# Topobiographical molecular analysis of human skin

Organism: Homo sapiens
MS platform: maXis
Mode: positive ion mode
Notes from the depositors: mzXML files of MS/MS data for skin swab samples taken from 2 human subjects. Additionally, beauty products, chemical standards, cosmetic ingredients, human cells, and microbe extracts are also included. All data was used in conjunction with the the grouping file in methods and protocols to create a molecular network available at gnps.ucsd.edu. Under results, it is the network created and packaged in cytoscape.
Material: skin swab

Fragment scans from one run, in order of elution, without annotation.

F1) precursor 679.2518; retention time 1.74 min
idx;Ion m/z;rel_int
1;197.0479;30
2;212.0271;33
3;247.9393;38
4;249.0425;40
5;294.9796;30
6;330.0023;32
7;334.0379;32
8;337.1023;579
9;338.1046;117
10;339.1003;40
11;345.0464;30
12;347.0139;33
13;353.1127;35
14;360.9998;38
15;364.4075;30
16;365.1346;999
17;366.1379;263
18;367.1341;38
19;368.1423;27
20;379.8940;32
21;419.0996;41
22;441.1910;30
23;507.0750;33
24;507.1198;36
25;521.1620;32
26;660.1409;32

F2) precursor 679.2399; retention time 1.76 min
idx;Ion m/z;rel_int
1;145.0210;23
2;150.0656;20
3;156.0720;22
4;181.0516;19
5;243.0963;30
6;250.0600;23
7;261.2523;23
8;273.0344;26
9;291.1439;20
10;305.0971;19
11;336.2289;20
12;336.9147;20
13;337.1031;492
14;338.1036;102
15;339.1122;35
16;365.0567;21
17;365.1338;999
18;366.1361;380
19;367.1394;51
20;394.0511;23
21;402.0118;20
22;414.1163;27
23;424.0102;27
24;441.2160;19
25;453.9985;23
26;486.4268;20
27;602.6154;20
28;673.7365;21

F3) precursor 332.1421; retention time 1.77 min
idx;Ion m/z;rel_int
1;82.0340;38
2;105.0314;234
3;106.0358;116
4;109.0666;41
5;113.0557;38
6;120.0784;34
7;142.0673;38
8;149.0580;999
9;150.0607;134
10;151.0365;36
11;168.8696;38
12;172.0572;39
13;206.0968;36
14;215.1098;36
15;221.1467;36
16;222.0731;38
17;226.9646;34
18;233.0340;36
19;285.0628;41
20;287.0729;39
21;288.0177;50
22;313.0838;36
23;315.0103;43
24;315.0781;34
25;330.2008;39

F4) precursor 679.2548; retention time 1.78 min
idx;Ion m/z;rel_int
1;131.0455;24
2;163.0710;26
3;167.1045;31
4;201.9281;28
5;231.0473;28
6;256.1264;22
7;269.0505;21
8;279.1523;26
9;310.0027;26
10;319.0181;24
11;337.0241;29
12;337.1031;433
13;337.2176;22
14;338.1021;146
15;339.1407;24
16;364.3125;22
17;365.1339;999
18;366.1384;247
19;380.0372;22
20;381.1077;24
21;385.1783;28
22;432.1217;25
23;434.1202;26
24;445.0915;25
25;585.5245;27
26;605.0972;26
27;614.0998;25
28;664.0644;29

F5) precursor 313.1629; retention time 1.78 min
idx;Ion m/z;rel_int
1;105.0331;534
2;116.9939;56
3;118.9569;49
4;123.0464;49
5;132.9757;61
6;132.9918;47
7;137.0181;49
8;148.0775;52
9;149.0582;999
10;150.0637;85
11;151.0378;63
12;155.0999;66
13;177.0891;186
14;198.0325;47
15;207.0941;47
16;208.0394;63
17;229.0751;54
18;234.1857;47
19;240.1345;49
20;241.1832;47
21;247.0634;52
22;271.0144;47
23;273.0015;56
24;279.1557;49
25;287.0468;49
26;294.0345;47
27;304.1359;49
28;313.1588;284

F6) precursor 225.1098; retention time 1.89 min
idx;Ion m/z;rel_int
1;105.0322;166
2;109.0707;75
3;109.0957;62
4;125.0104;59
5;127.0728;62
6;128.0630;64
7;140.1732;64
8;145.9250;62
9;150.0705;59
10;156.9825;67
11;166.0372;64
12;167.0403;72
13;167.1457;59
14;168.0208;64
15;178.1368;59
16;179.1386;91
17;182.0285;91
18;183.0924;72
19;185.0677;59
20;200.0398;78
21;200.9673;67
22;202.0695;72
23;206.0928;72
24;207.0574;64
25;207.0995;166
26;209.1469;75
27;223.0942;115
28;225.1074;999

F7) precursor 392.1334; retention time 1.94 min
idx;Ion m/z;rel_int
1;105.0341;43
2;107.0455;41
3;123.0433;163
4;129.1046;44
5;137.0205;69
6;139.0409;65
7;151.0372;224
8;153.0394;48
9;153.0689;41
10;156.9974;41
11;159.0794;41
12;165.0672;46
13;166.0576;61
14;169.0661;41
15;177.0876;65
16;178.9098;41
17;193.0830;98
18;210.0170;44
19;223.0896;74
20;251.0451;96
21;255.0871;41
22;259.1677;50
23;264.0814;48
24;288.0617;43
25;303.0847;999
26;304.0892;106
27;305.0937;52
28;321.2095;50

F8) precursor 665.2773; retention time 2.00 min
idx;Ion m/z;rel_int
1;102.0547;65
2;115.0858;42
3;136.0742;88
4;139.0362;54
5;155.0791;99
6;199.1066;207
7;200.1086;43
8;213.0861;88
9;222.9957;40
10;227.0996;100
11;233.0928;52
12;243.0704;40
13;251.1028;62
14;279.0904;48
15;291.0840;82
16;298.1421;73
17;299.1470;59
18;337.1003;60
19;365.1322;73
20;387.1844;439
21;388.1845;107
22;393.0444;40
23;505.1953;94
24;576.1621;40
25;576.2294;241
26;577.2285;83
27;647.2516;80
28;665.2750;999

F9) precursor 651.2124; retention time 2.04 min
idx;Ion m/z;rel_int
1;123.0442;44
2;136.0702;42
3;139.0387;65
4;140.0390;42
5;151.0707;40
6;187.9784;45
7;188.9692;40
8;208.0652;42
9;209.0557;49
10;257.0404;40
11;291.0855;145
12;292.0862;59
13;295.0923;44
14;295.1196;44
15;309.1234;61
16;310.1463;40
17;316.1532;42
18;326.6878;45
19;337.1034;999
20;338.1058;138
21;339.1053;51
22;339.1377;79
23;362.8682;40
24;365.1332;56
25;366.1343;56
26;370.6659;47
27;415.0757;40
28;646.2386;44

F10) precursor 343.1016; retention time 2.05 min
idx;Ion m/z;rel_int
1;91.0530;54
2;105.0323;409
3;106.0406;34
4;108.0144;36
5;110.0342;33
6;123.0067;61
7;123.0805;41
8;137.1345;36
9;140.0468;71
10;141.0879;37
11;155.0702;33
12;163.0380;36
13;163.0737;999
14;164.0759;125
15;165.0768;60
16;181.0478;375
17;182.0516;36
18;185.0703;37
19;193.0494;51
20;199.0577;57
21;226.0904;37
22;287.1141;33
23;322.0472;34
24;325.0901;123
25;326.0977;40
26;327.1767;38
27;341.1568;44
28;343.1019;34

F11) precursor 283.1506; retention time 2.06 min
idx;Ion m/z;rel_int
1;94.9565;58
2;97.0623;44
3;114.0579;44
4;120.0501;85
5;151.0389;69
6;169.0468;46
7;171.0925;48
8;182.0588;48
9;187.1669;48
10;198.0454;44
11;220.0010;44
12;221.0905;44
13;224.0894;53
14;225.1173;51
15;226.1177;55
16;229.0119;48
17;230.0420;74
18;251.0261;55
19;259.9908;48
20;265.1079;67
21;265.1410;67
22;267.0588;58
23;281.1245;39
24;281.1490;65
25;283.1504;999

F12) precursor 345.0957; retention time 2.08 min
idx;Ion m/z;rel_int
1;92.0593;34
2;105.0320;344
3;115.0516;35
4;123.0442;46
5;163.0093;38
6;163.0339;63
7;163.0736;999
8;164.0777;192
9;165.0538;34
10;167.0685;44
11;171.0993;94
12;177.0508;43
13;179.0720;44
14;181.0449;73
15;193.0477;216
16;194.0517;49
17;217.0370;39
18;219.0643;35
19;223.0675;35
20;271.0930;35
21;275.0236;35
22;299.0921;59
23;309.0732;40
24;318.1133;53
25;327.0858;85
26;328.0882;43
27;343.0725;38
28;345.0968;71

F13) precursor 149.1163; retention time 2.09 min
idx;Ion m/z;rel_int
1;103.0396;173
2;105.0330;999
3;106.0051;165
4;106.0337;182
5;113.9581;264
6;115.0047;223
7;117.0884;157
8;131.0865;165
9;131.1036;446
10;134.9409;165
11;143.0001;165
12;147.0077;231
13;149.1137;182

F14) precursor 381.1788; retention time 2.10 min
idx;Ion m/z;rel_int
1;123.0444;94
2;129.0187;73
3;129.0978;73
4;136.0146;94
5;148.0340;77
6;161.0434;73
7;167.0763;84
8;171.0963;188
9;183.0635;84
10;187.0623;111
11;188.0596;84
12;193.0550;77
13;209.0931;94
14;216.0883;115
15;227.1713;73
16;228.1042;84
17;233.0676;999
18;235.0924;181
19;239.0851;77
20;243.0920;97
21;251.0799;762
22;252.0829;90
23;260.0967;77
24;268.1191;101
25;273.1231;77
26;335.1715;174
27;361.1319;94
28;379.1388;188

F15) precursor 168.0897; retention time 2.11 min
idx;Ion m/z;rel_int
1;95.0515;48
2;96.9978;39
3;97.0272;50
4;105.0677;40
5;109.0272;40
6;109.0646;39
7;109.0999;40
8;111.0071;112
9;111.0424;39
10;112.0445;48
11;112.9896;39
12;114.0388;39
13;117.0897;120
14;118.0911;40
15;121.0488;50
16;123.0398;48
17;126.0305;46
18;130.0083;44
19;131.1060;94
20;140.9487;40
21;141.0959;57
22;149.1162;999
23;150.1193;72
24;154.0416;46
25;155.0084;39
26;160.0815;55
27;166.0346;48
28;168.0893;957

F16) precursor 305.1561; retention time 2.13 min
idx;Ion m/z;rel_int
1;94.0408;68
2;121.0630;43
3;122.0349;332
4;123.0394;39
5;128.0608;47
6;137.0582;999
7;138.0613;152
8;139.0636;45
9;145.0522;43
10;147.0464;39
11;149.0575;37
12;151.0732;78
13;152.0641;65
14;159.0844;37
15;170.0746;39
16;181.0664;60
17;210.0574;37
18;213.1200;39
19;215.0953;40
20;224.0776;40
21;232.1124;48
22;241.0864;123
23;253.0863;43
24;261.0869;42
25;273.1089;78
26;285.1127;93
27;303.1122;39
28;305.1550;420

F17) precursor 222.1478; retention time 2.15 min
idx;Ion m/z;rel_int
1;105.0277;69
2;115.0473;72
3;117.0542;65
4;122.0318;65
5;134.0992;82
6;136.1093;239
7;138.0627;75
8;142.0531;79
9;156.0422;92
10;157.9704;69
11;158.9966;72
12;160.1066;72
13;166.0730;85
14;167.0300;79
15;180.0462;65
16;183.0473;75
17;187.0391;88
18;189.0457;69
19;190.0502;92
20;190.9585;65
21;196.0444;102
22;202.0157;65
23;204.0611;65
24;205.0136;65
25;205.0791;69
26;208.0049;79
27;211.0295;102
28;222.1474;999

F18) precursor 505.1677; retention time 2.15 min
idx;Ion m/z;rel_int
1;98.0580;83
2;114.0749;110
3;129.0204;87
4;129.1000;90
5;137.0584;134
6;194.0591;87
7;195.0241;87
8;203.0509;126
9;210.0256;87
10;228.0622;83
11;240.1253;90
12;253.0398;90
13;253.0999;87
14;326.1131;79
15;338.1053;79
16;342.1018;98
17;344.6989;98
18;347.1089;87
19;351.1071;90
20;359.0381;98
21;375.0770;79
22;375.1116;79
23;415.2256;83
24;440.1767;90
25;458.4489;83
26;501.2893;106
27;503.5219;87
28;505.1663;999

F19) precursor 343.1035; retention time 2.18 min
idx;Ion m/z;rel_int
1;98.0255;23
2;105.0316;264
3;106.0365;49
4;109.0267;42
5;116.0689;22
6;151.0511;23
7;153.0533;56
8;155.0695;35
9;156.0770;20
10;163.0304;22
11;163.0747;999
12;164.0765;137
13;169.0557;27
14;171.0936;35
15;181.0487;151
16;182.0521;32
17;184.0683;36
18;184.1059;20
19;185.0797;132
20;186.1196;27
21;195.0813;22
22;199.0549;27
23;201.1269;21
24;203.0358;22
25;211.0554;27
26;247.1321;39
27;325.6752;24
28;341.1511;27

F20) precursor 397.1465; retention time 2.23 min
idx;Ion m/z;rel_int
1;105.0299;49
2;123.0421;51
3;131.0524;55
4;133.0606;49
5;140.0296;42
6;167.0675;199
7;177.0910;152
8;178.0910;46
9;209.0766;999
10;210.0785;177
11;211.0006;46
12;211.0857;91
13;216.9742;44
14;233.1706;49
15;237.1432;53
16;243.0656;61
17;252.0415;51
18;252.9766;51
19;263.0421;49
20;266.1110;49
21;267.0816;44
22;268.0735;49
23;315.1946;49
24;338.8699;103
25;341.1869;49
26;345.1354;91
27;350.7087;53
28;397.1443;480

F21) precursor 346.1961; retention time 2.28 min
idx;Ion m/z;rel_int
1;105.0327;213
2;106.0360;568
3;133.0849;599
4;139.0784;107
5;154.0606;164
6;163.0717;249
7;164.0764;222
8;177.1109;178
9;179.0827;111
10;182.0952;120
11;185.0790;249
12;187.1054;999
13;191.0190;111
14;201.1257;155
15;207.0885;107
16;211.0765;266
17;214.0759;107
18;215.1005;298
19;221.1359;111
20;239.1474;146
21;247.1287;164
22;283.2666;120
23;309.1493;133
24;311.1240;133
25;327.1994;670
26;328.1999;160
27;330.1865;138
28;346.1977;115

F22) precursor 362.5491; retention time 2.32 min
idx;Ion m/z;rel_int
1;105.0327;265
2;119.0458;94
3;125.0637;57
4;129.1025;97
5;131.0546;67
6;143.1190;136
7;153.0512;114
8;163.0726;999
9;164.0772;226
10;171.1180;74
11;175.0746;57
12;181.0917;57
13;203.0711;72
14;211.0641;55
15;217.0767;59
16;228.0862;62
17;233.0583;62
18;253.0859;55
19;261.1494;57
20;271.1421;55
21;273.1263;62
22;277.1893;57
23;291.1167;67
24;292.1250;59
25;293.1351;69
26;343.1478;129
27;345.1339;62
28;354.0900;72

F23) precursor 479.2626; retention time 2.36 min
idx;Ion m/z;rel_int
1;93.0290;62
2;116.0668;65
3;128.9871;74
4;129.0978;95
5;133.0491;62
6;136.0610;71
7;137.0600;71
8;163.0685;62
9;181.0890;77
10;185.0775;86
11;215.0661;71
12;251.1235;999
13;252.1262;169
14;253.1282;166
15;267.1589;71
16;284.1372;71
17;293.0875;62
18;317.1022;65
19;354.6964;68
20;358.1018;77
21;359.1152;71
22;362.1868;65
23;373.1312;62
24;385.1511;83
25;395.0779;62
26;397.1276;62
27;443.0805;65
28;444.2405;65

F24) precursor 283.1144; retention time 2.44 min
idx;Ion m/z;rel_int
1;91.0511;214
2;109.0966;241
3;125.0929;410
4;134.0969;205
5;137.0959;232
6;140.9841;205
7;153.1303;285
8;157.0796;250
9;165.0497;232
10;174.9326;259
11;191.1399;232
12;194.0926;232
13;197.1985;223
14;213.0415;214
15;219.0878;259
16;225.0517;214
17;228.0952;241
18;229.1172;214
19;235.0871;250
20;249.1421;312
21;256.1137;223
22;259.0812;241
23;265.1384;999
24;266.1440;696
25;267.1323;268
26;267.1556;259
27;281.0959;321
28;281.1357;392

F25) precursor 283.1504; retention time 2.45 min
idx;Ion m/z;rel_int
1;95.0883;39
2;109.0625;32
3;111.0837;30
4;125.0958;33
5;137.0577;49
6;143.0834;35
7;145.0832;31
8;158.0304;32
9;163.0736;51
10;165.0497;31
11;175.1140;32
12;196.1029;31
13;200.0931;35
14;205.1200;49
15;208.1283;31
16;211.0237;31
17;222.0257;35
18;223.0971;32
19;240.1284;33
20;243.0968;31
21;247.1322;32
22;248.1334;32
23;254.1384;31
24;265.1410;176
25;268.0768;35
26;281.0942;40
27;281.1363;149
28;283.1495;999

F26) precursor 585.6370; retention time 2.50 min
idx;Ion m/z;rel_int
1;129.1002;72
2;146.9619;42
3;186.1266;54
4;191.0739;52
5;253.0861;54
6;255.1211;54
7;268.1527;47
8;283.1497;115
9;285.1544;49
10;325.1563;43
11;326.1704;54
12;337.0970;72
13;345.1348;46
14;352.1723;52
15;365.1345;69
16;366.1365;115
17;367.1145;40
18;382.0941;40
19;403.1460;39
20;411.7123;42
21;458.2206;56
22;480.2122;43
23;482.2496;39
24;510.8153;40
25;567.5231;39
26;568.1627;56
27;569.1993;40
28;585.6359;999

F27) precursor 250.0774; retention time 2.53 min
idx;Ion m/z;rel_int
1;98.9730;173
2;99.0764;69
3;107.0468;170
4;125.0940;135
5;126.9651;79
6;145.0975;82
7;149.0965;267
8;150.0436;69
9;150.0972;141
10;151.0755;69
11;153.0885;69
12;158.9950;72
13;173.1337;88
14;176.0349;72
15;182.9962;72
16;184.0547;72
17;193.0649;88
18;202.0620;107
19;205.0509;79
20;206.0853;75
21;215.1068;75
22;216.1549;72
23;217.1411;72
24;225.0069;75
25;228.0831;82
26;233.1099;126
27;239.0851;79
28;250.0753;999

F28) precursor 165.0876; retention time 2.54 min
idx;Ion m/z;rel_int
1;75.9790;131
2;93.0674;126
3;105.0321;999
4;106.0378;126
5;109.0489;326
6;109.0998;110
7;119.8497;110
8;120.0806;242
9;121.0658;137
10;121.0994;279
11;122.9736;137
12;123.0464;116
13;123.0794;242
14;125.0948;116
15;125.9881;110
16;131.0478;268
17;132.0501;142
18;133.0239;110
19;133.0629;131
20;135.0471;152
21;137.0577;121
22;137.0963;210
23;139.0831;121
24;139.9802;121
25;147.0390;116
26;155.0727;110
27;163.0730;857
28;165.0867;579

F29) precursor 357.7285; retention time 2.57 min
idx;Ion m/z;rel_int
1;95.0851;83
2;103.8950;75
3;105.0329;291
4;123.0419;67
5;129.1010;108
6;143.1153;222
7;161.8698;69
8;163.0736;999
9;171.1096;164
10;180.0604;72
11;183.1038;72
12;193.0467;67
13;193.0863;103
14;228.0635;72
15;230.0752;75
16;231.0594;80
17;243.1261;69
18;295.0922;78
19;329.1396;72
20;337.1409;72
21;343.1551;142
22;348.7270;94
23;349.1021;69
24;352.2144;89
25;355.2798;78
26;355.6555;80
27;356.1700;114
28;357.7290;275

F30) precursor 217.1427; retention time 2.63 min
idx;Ion m/z;rel_int
1;91.0530;101
2;107.0813;152
3;111.0824;78
4;117.0391;75
5;125.0927;178
6;130.0437;78
7;137.0437;97
8;137.0763;68
9;141.0856;81
10;143.1014;78
11;147.0535;71
12;147.0873;78
13;148.0558;68
14;154.0370;68
15;163.0736;75
16;164.9884;81
17;168.0542;68
18;173.0052;75
19;175.0851;68
20;176.9420;68
21;187.0861;94
22;194.0674;97
23;195.0491;78
24;196.0783;178
25;205.0706;71
26;205.0933;81
27;215.0615;75
28;217.1425;999

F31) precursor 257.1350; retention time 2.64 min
idx;Ion m/z;rel_int
1;96.0504;50
2;109.0978;44
3;111.0770;181
4;113.0705;44
5;127.1108;46
6;144.0601;52
7;145.1024;50
8;146.0427;44
9;151.0487;46
10;151.1098;56
11;163.0766;44
12;163.1117;50
13;167.0788;52
14;178.0545;54
15;179.0587;54
16;189.0765;44
17;189.1140;44
18;195.1018;48
19;199.0679;86
20;203.1051;56
21;205.1190;46
22;215.0544;48
23;215.1039;50
24;219.1349;92
25;223.0944;76
26;233.1008;64
27;255.1193;66
28;257.1338;999

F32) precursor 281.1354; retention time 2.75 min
idx;Ion m/z;rel_int
1;96.0523;49
2;100.0466;49
3;121.0280;75
4;121.0870;57
5;123.0444;49
6;123.1148;53
7;137.0949;49
8;139.0376;137
9;156.0969;53
10;165.0874;69
11;174.0948;51
12;175.0404;75
13;183.1004;73
14;205.1190;49
15;207.0616;84
16;223.0935;69
17;223.1321;84
18;225.0696;69
19;225.1075;59
20;238.1791;51
21;251.1254;57
22;263.0269;59
23;264.1249;51
24;265.1431;106
25;266.0040;53
26;266.1402;61
27;279.1175;114
28;281.1349;999

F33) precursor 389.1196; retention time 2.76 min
idx;Ion m/z;rel_int
1;106.0399;69
2;133.0996;66
3;139.0761;84
4;142.0744;69
5;147.0391;87
6;151.0756;66
7;161.0578;72
8;165.0871;115
9;167.0660;72
10;174.1184;75
11;177.0161;69
12;183.9873;72
13;192.0123;78
14;192.0397;144
15;193.0468;110
16;207.0627;153
17;209.1564;118
18;211.0642;72
19;220.0129;69
20;227.1294;69
21;251.0454;81
22;272.1625;75
23;330.0853;87
24;351.2330;72
25;355.1179;113
26;359.1097;69
27;387.1343;113
28;389.1192;999

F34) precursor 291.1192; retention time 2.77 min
idx;Ion m/z;rel_int
1;99.0428;63
2;111.0460;68
3;114.0621;60
4;126.0550;76
5;128.0697;58
6;130.9977;58
7;143.0908;63
8;148.0751;60
9;153.0147;63
10;155.0702;71
11;161.0211;66
12;161.1371;58
13;163.9736;60
14;165.0599;63
15;183.0931;58
16;184.1276;66
17;189.1250;58
18;189.9845;58
19;190.1243;63
20;201.1283;68
21;207.0596;110
22;208.0709;82
23;213.1054;66
24;224.9831;66
25;247.1260;71
26;250.1543;76
27;259.1581;87
28;291.1184;999

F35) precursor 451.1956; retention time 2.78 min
idx;Ion m/z;rel_int
1;123.0420;81
2;129.0694;54
3;137.0558;57
4;147.0432;72
5;152.0473;59
6;153.0520;52
7;155.0702;128
8;167.0693;158
9;175.0766;216
10;181.0818;107
11;185.0804;59
12;193.0827;77
13;208.0701;51
14;225.0756;59
15;229.1064;108
16;293.1079;70
17;301.1054;82
18;303.1208;51
19;317.1405;55
20;329.1351;245
21;345.1262;121
22;347.1462;999
23;348.1485;278
24;349.1523;52
25;421.1832;632
26;422.1862;173
27;448.1334;62
28;449.1249;68

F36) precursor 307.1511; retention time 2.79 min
idx;Ion m/z;rel_int
1;103.0517;50
2;111.0438;53
3;135.0794;55
4;137.0553;71
5;167.0690;55
6;169.0428;50
7;173.0156;66
8;175.1009;55
9;179.1066;50
10;182.0508;94
11;188.0738;53
12;193.1379;50
13;196.1223;57
14;201.1158;53
15;201.9338;57
16;212.0676;57
17;215.1127;50
18;215.1418;66
19;229.0630;64
20;234.1522;50
21;238.9990;94
22;257.0691;53
23;265.0687;94
24;276.1476;59
25;289.1424;55
26;290.1473;57
27;305.1348;96
28;307.1496;999

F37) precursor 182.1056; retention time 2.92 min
idx;Ion m/z;rel_int
1;89.0611;12
2;100.9892;21
3;101.0930;14
4;107.0692;199
5;108.0707;31
6;111.0114;37
7;112.9904;10
8;113.0252;32
9;119.0545;11
10;123.0442;10
11;123.0801;14
12;125.0592;17
13;129.0209;21
14;131.0366;27
15;132.0603;11
16;145.0152;31
17;147.0299;14
18;149.0472;11
19;154.0742;126
20;157.0512;15
21;160.0924;10
22;163.0255;24
23;163.0954;14
24;163.1314;999
25;164.1351;111
26;165.1362;23
27;180.1031;10
28;182.1050;787

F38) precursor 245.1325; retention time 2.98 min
idx;Ion m/z;rel_int
1;99.0408;60
2;101.0580;82
3;111.0120;66
4;119.0831;60
5;125.0992;71
6;130.1196;63
7;135.0748;63
8;141.0910;69
9;145.0927;60
10;147.0783;60
11;153.9408;74
12;154.1357;71
13;172.0963;60
14;175.1113;69
15;183.1001;80
16;185.1189;66
17;189.0456;69
18;192.9803;63
19;198.1833;999
20;199.1873;214
21;201.0819;80
22;202.0467;74
23;207.1477;93
24;209.1121;93
25;219.0956;121
26;225.1530;71
27;237.0910;102
28;245.1343;107

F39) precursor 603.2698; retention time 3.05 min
idx;Ion m/z;rel_int
1;153.0205;30
2;171.0308;15
3;181.0503;14
4;191.0375;41
5;209.0475;165
6;210.0491;24
7;217.0883;13
8;227.0577;383
9;228.0611;43
10;230.0027;14
11;245.0689;396
12;245.1141;14
13;245.1411;15
14;246.0685;48
15;247.0740;13
16;263.0781;169
17;264.0798;27
18;291.1213;13
19;343.1146;13
20;365.1392;21
21;415.1622;999
22;416.1648;262
23;417.1675;44
24;418.1677;18
25;419.1492;14
26;433.1694;58
27;435.1728;15
28;553.7904;14

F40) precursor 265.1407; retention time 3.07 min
idx;Ion m/z;rel_int
1;105.0701;69
2;109.0666;75
3;115.0530;83
4;128.0582;77
5;131.0511;69
6;141.0651;79
7;144.0600;77
8;145.0928;90
9;147.0423;83
10;155.0553;92
11;167.1067;83
12;173.0592;189
13;185.1163;139
14;190.0629;127
15;190.1270;119
16;191.1025;92
17;203.0684;131
18;205.0841;325
19;209.1160;614
20;210.1189;65
21;213.1190;77
22;217.0839;129
23;221.1202;62
24;229.1422;75
25;249.1077;75
26;249.1503;300
27;263.1239;117
28;265.1382;999

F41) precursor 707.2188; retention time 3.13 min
idx;Ion m/z;rel_int
1;125.0598;108
2;133.0641;77
3;138.0649;83
4;139.1135;70
5;140.0484;116
6;151.0388;95
7;181.0477;529
8;193.0825;186
9;199.0579;119
10;255.1250;72
11;256.1199;67
12;307.1471;103
13;337.0926;70
14;343.0992;145
15;348.2072;67
16;353.8729;67
17;365.1349;999
18;366.1335;219
19;381.1913;75
20;392.2139;93
21;407.2045;121
22;438.7719;77
23;445.2100;67
24;469.8290;85
25;482.7763;75
26;602.8787;72
27;652.4038;70
28;704.1210;72

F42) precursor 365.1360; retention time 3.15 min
idx;Ion m/z;rel_int
1;98.0933;30
2;105.0716;28
3;109.0976;26
4;119.0848;26
5;147.0679;26
6;149.0516;25
7;150.0606;26
8;167.0687;46
9;171.1013;26
10;209.0585;30
11;213.0530;28
12;213.1081;28
13;215.9678;26
14;219.1583;32
15;221.1170;28
16;227.0873;28
17;239.1311;31
18;243.0981;39
19;248.0925;26
20;249.1359;27
21;273.1294;28
22;275.1572;27
23;299.1393;25
24;309.7051;32
25;349.2008;28
26;363.1665;30
27;363.2092;49
28;365.1339;999

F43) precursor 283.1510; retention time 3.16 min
idx;Ion m/z;rel_int
1;97.0634;30
2;107.0487;29
3;125.0606;35
4;125.0991;23
5;128.0629;20
6;139.0407;34
7;141.0902;20
8;143.0666;22
9;153.0652;34
10;163.1065;20
11;165.0666;39
12;174.0631;21
13;181.0533;23
14;181.1222;39
15;221.0569;24
16;223.1467;20
17;225.0899;30
18;229.2134;22
19;251.1255;29
20;253.0829;158
21;254.0930;30
22;265.1367;30
23;267.1548;28
24;269.1331;52
25;281.0121;21
26;281.1286;36
27;281.1685;44
28;283.1505;999

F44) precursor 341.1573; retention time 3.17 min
idx;Ion m/z;rel_int
1;99.0428;82
2;105.0312;370
3;106.0352;105
4;121.0607;56
5;128.0674;58
6;136.0771;56
7;145.1094;54
8;152.0668;51
9;153.0540;51
10;157.0635;74
11;163.0748;999
12;164.0735;87
13;169.1202;87
14;181.0467;243
15;181.0889;51
16;199.0590;54
17;207.0711;54
18;236.1031;54
19;251.0858;54
20;267.0808;58
21;267.1476;78
22;288.2301;54
23;305.1814;74
24;323.1835;82
25;325.2102;56
26;339.1725;230
27;339.2148;103
28;341.1534;546

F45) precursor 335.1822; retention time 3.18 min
idx;Ion m/z;rel_int
1;94.0365;79
2;99.0448;79
3;106.0337;123
4;107.0495;66
5;123.0816;70
6;127.0368;82
7;135.0794;66
8;149.0565;174
9;150.0600;136
10;167.0351;70
11;171.1014;70
12;177.0689;70
13;183.0957;89
14;227.0873;73
15;239.0420;92
16;240.0821;82
17;243.0578;73
18;264.0909;82
19;277.1396;76
20;289.1930;73
21;289.2268;70
22;298.1739;85
23;299.1497;70
24;301.0923;70
25;319.1850;70
26;333.0936;126
27;333.1692;95
28;335.1826;999

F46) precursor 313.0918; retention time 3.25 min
idx;Ion m/z;rel_int
1;105.0330;284
2;111.0803;68
3;127.0816;79
4;131.0453;68
5;133.0623;92
6;141.0670;92
7;143.0857;70
8;149.0574;999
9;151.0382;593
10;151.1073;114
11;152.0411;135
12;155.0578;81
13;165.0701;114
14;169.0486;200
15;177.0876;114
16;191.1410;81
17;203.1353;81
18;211.0703;130
19;218.1089;73
20;223.0764;108
21;229.0730;100
22;237.0899;95
23;279.1365;671
24;280.1476;92
25;293.1715;95
26;295.0782;152
27;297.1472;135
28;311.1787;81

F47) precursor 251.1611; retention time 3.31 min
idx;Ion m/z;rel_int
1;92.0498;27
2;104.0551;28
3;115.0580;33
4;117.0670;27
5;125.0570;32
6;139.1065;31
7;143.0001;31
8;144.0481;28
9;147.1186;32
10;149.0735;33
11;151.1073;51
12;159.1119;29
13;169.0686;29
14;179.1039;27
15;181.0488;31
16;182.1151;37
17;189.0526;29
18;189.0921;29
19;189.1249;27
20;190.0748;27
21;191.1041;27
22;204.0752;48
23;219.0848;28
24;233.1193;28
25;235.1326;31
26;249.1118;29
27;249.1486;109
28;251.1603;999

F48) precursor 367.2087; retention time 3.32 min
idx;Ion m/z;rel_int
1;93.0674;27
2;105.0268;27
3;115.0516;31
4;125.0614;54
5;159.0742;51
6;165.0880;28
7;183.0796;28
8;195.0958;88
9;205.1118;37
10;209.0758;41
11;221.1112;46
12;223.0879;38
13;223.1321;28
14;235.1320;64
15;243.1000;39
16;251.1226;280
17;265.1410;65
18;267.1157;29
19;281.1170;30
20;291.1580;56
21;309.1671;169
22;310.1685;36
23;321.1024;38
24;349.2053;37
25;353.1366;34
26;365.1347;999
27;365.1898;149
28;367.2071;534

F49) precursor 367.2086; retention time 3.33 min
idx;Ion m/z;rel_int
1;99.0468;33
2;105.0359;32
3;105.0676;29
4;111.0815;29
5;125.0948;45
6;149.0541;29
7;183.0769;33
8;189.0046;29
9;195.0960;38
10;203.1362;36
11;206.1253;31
12;208.0874;33
13;223.1261;42
14;234.1255;42
15;243.0953;72
16;251.1250;270
17;252.1311;89
18;267.1517;38
19;293.1373;108
20;307.1495;36
21;309.1665;128
22;310.1714;38
23;327.2126;34
24;333.1750;33
25;349.1976;62
26;365.1348;999
27;365.1927;166
28;367.2068;606

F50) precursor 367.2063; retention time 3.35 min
idx;Ion m/z;rel_int
1;91.0511;27
2;101.0513;22
3;127.0704;22
4;163.0734;24
5;177.0663;22
6;185.1091;38
7;191.0965;23
8;195.1184;27
9;211.1623;26
10;221.1200;27
11;233.1098;24
12;237.0839;35
13;243.0981;26
14;251.1213;120
15;252.1280;45
16;265.1348;33
17;267.1529;31
18;291.1558;37
19;293.1399;30
20;309.1644;43
21;313.1083;24
22;331.1552;24
23;339.1918;26
24;348.1852;27
25;349.2002;29
26;365.1341;999
27;365.1882;159
28;367.2076;488

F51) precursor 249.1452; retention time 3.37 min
idx;Ion m/z;rel_int
1;105.0322;94
2;105.0687;76
3;123.1147;79
4;125.0569;79
5;127.0749;79
6;128.0652;97
7;129.9666;76
8;135.0771;79
9;137.0925;83
10;145.0951;87
11;152.0325;83
12;155.0330;83
13;155.0850;83
14;165.1211;83
15;169.1203;76
16;171.1144;83
17;173.0509;76
18;180.0577;105
19;191.0684;97
20;191.0876;94
21;201.0786;87
22;204.0468;76
23;206.1538;83
24;210.0399;90
25;232.0849;97
26;233.1158;83
27;233.1705;87
28;249.1436;999
